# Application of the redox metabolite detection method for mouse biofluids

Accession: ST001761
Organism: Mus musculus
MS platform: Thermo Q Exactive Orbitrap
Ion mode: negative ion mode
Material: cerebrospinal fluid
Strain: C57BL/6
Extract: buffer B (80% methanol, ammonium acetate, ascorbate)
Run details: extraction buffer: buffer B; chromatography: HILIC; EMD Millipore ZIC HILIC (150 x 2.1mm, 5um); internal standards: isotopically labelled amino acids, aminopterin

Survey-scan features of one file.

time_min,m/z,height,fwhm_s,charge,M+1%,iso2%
8.12,295.025,8.3e4,12,-,-,-
8.12,431.050,6.5e4,12,-,-,-
8.12,245.043,4.2e4,4,-,-,-
8.12,234.158,3.3e4,12,-,-,-
8.12,269.212,2.4e4,17,-,-,-
8.12,260.041,2.2e4,4,-,-,-
8.12,464.990,2.1e4,4,-,-,-
8.14,446.054,3.5e4,6,-,-,-
8.15,144.111,7.8e4,609,-,-,-
8.15,349.039,4.6e4,13,-,-,-
8.15,279.074,3.5e4,9,-,-,-
8.15,358.994,2.8e4,7,-,-,-
8.15,317.032,2.2e4,4,-,-,-
8.15,396.027,2.2e4,6,-,-,-
8.15,266.151,2.1e4,4,-,-,-
8.17,135.044,9.8e4,5,-,-,-
8.17,353.005,8.9e4,23,-,-,-
8.17,397.023,6.9e4,21,-,-,-
8.17,161.026,5.7e4,9,-,-,-
8.17,587.094,4.9e4,18,-,-,-
8.17,667.048,4.3e4,20,-,-,-
8.17,221.182,3.8e4,12,-,-,-
8.17,270.252,3.6e4,4,-,-,-
8.17,566.986,3.6e4,6,-,-,-
8.17,394.965,3.3e4,6,-,-,-
8.17,334.047,3.3e4,4,-,-,-
8.17,329.063,2.5e4,4,-,-,-
8.19,305.049,2.1e4,8,-,-,-
8.20,138.020,1.2e5,479,-,-,-
8.20,335.043,8.5e4,16,-,-,-
8.20,185.009,7.5e4,6,-,-,-
8.20,134.865,5.4e4,6,-,-,-
8.20,220.147,4.5e4,9,-,-,-
8.20,309.014,4.5e4,6,-,-,-
8.20,312.172,4.2e4,4,-,-,-
8.20,239.202,3.4e4,3,-,-,-
8.20,94.925,2.9e4,9,-,-,-
8.20,356.026,2.8e4,10,-,-,-
8.20,487.033,2.6e4,3,-,-,-
8.20,315.058,2.6e4,4,-,-,-
8.20,683.024,1.9e4,3,-,-,-
8.20,468.922,1.7e4,5,-,-,-
8.22,408.967,5.8e4,9,-,-,-
8.22,287.038,5.6e4,12,-,-,-
8.22,410.964,3.0e4,9,-,-,-
8.22,333.995,2.3e4,6,-,-,-
8.22,503.010,2.2e4,9,-,-,-
8.22,233.191,2.0e4,18,-,-,-
8.25,173.082,3.5e4,78,-,-,-
8.25,296.962,2.7e4,9,-,-,-
8.25,121.041,2.4e4,11,-,-,-
8.25,272.929,2.1e4,8,-,-,-
8.25,257.239,2.0e4,6,-,-,-
8.27,214.971,8.7e4,11,-,-,-
8.27,127.004,5.2e4,24,-,-,-
8.27,216.968,3.2e4,8,-,-,-
8.27,155.071,2.9e4,41,-,-,-
8.27,217.035,2.9e4,12,-,-,-
8.27,281.051,2.3e4,12,-,-,-
8.27,105.056,2.2e4,27,-,-,-
8.27,208.954,2.2e4,6,-,-,-
8.27,327.057,2.1e4,5,-,-,-
8.27,118.023,2.1e4,6,-,-,-
8.27,165.997,2.1e4,21,-,-,-
8.27,348.056,2.1e4,6,-,-,-
8.27,201.113,2.1e4,6,-,-,-
8.27,156.030,2.0e4,6,-,-,-
8.27,166.051,1.8e4,14,-,-,-
8.29,316.981,4.5e4,14,-,-,-
8.30,315.031,8.2e4,11,-,-,-
8.30,219.012,3.1e4,15,-,-,-
8.30,372.990,3.1e4,8,-,-,-
8.30,135.072,2.2e4,11,-,-,-
8.30,153.031,2.0e4,26,-,-,-
8.30,94.984,1.9e4,8,-,-,-
8.30,338.964,1.7e4,9,-,-,-
8.30,201.077,1.7e4,6,-,-,-
8.32,325.095,8.0e4,9,-,-,-
8.32,337.013,3.5e4,11,-,-,-
8.32,334.992,8.0e4,17,1,15,-
8.32,146.025,4.3e4,17,-,-,-
8.32,331.029,3.6e4,11,-,-,-
8.32,154.087,3.6e4,83,-,-,-
8.32,308.995,3.4e4,6,-,-,-
8.32,324.098,3.1e4,10,-,-,-
8.32,459.327,3.1e4,14,-,-,-
8.32,247.046,2.5e4,15,-,-,-
8.32,253.093,2.2e4,12,-,-,-
8.32,280.207,2.0e4,3,-,-,-
8.32,236.997,1.7e4,4,-,-,-
8.35,197.004,9.6e4,17,-,-,-
8.35,174.041,6.2e4,20,-,-,-
8.35,324.057,5.0e4,12,-,-,-
8.35,302.969,3.3e4,14,-,-,-
8.35,203.054,3.0e4,9,-,-,-
8.35,230.980,2.6e4,8,-,-,-
8.35,254.963,2.5e4,8,-,-,-
8.35,210.932,2.4e4,12,-,-,-
8.35,96.009,2.4e4,12,-,-,-
8.35,213.143,2.3e4,15,-,-,-
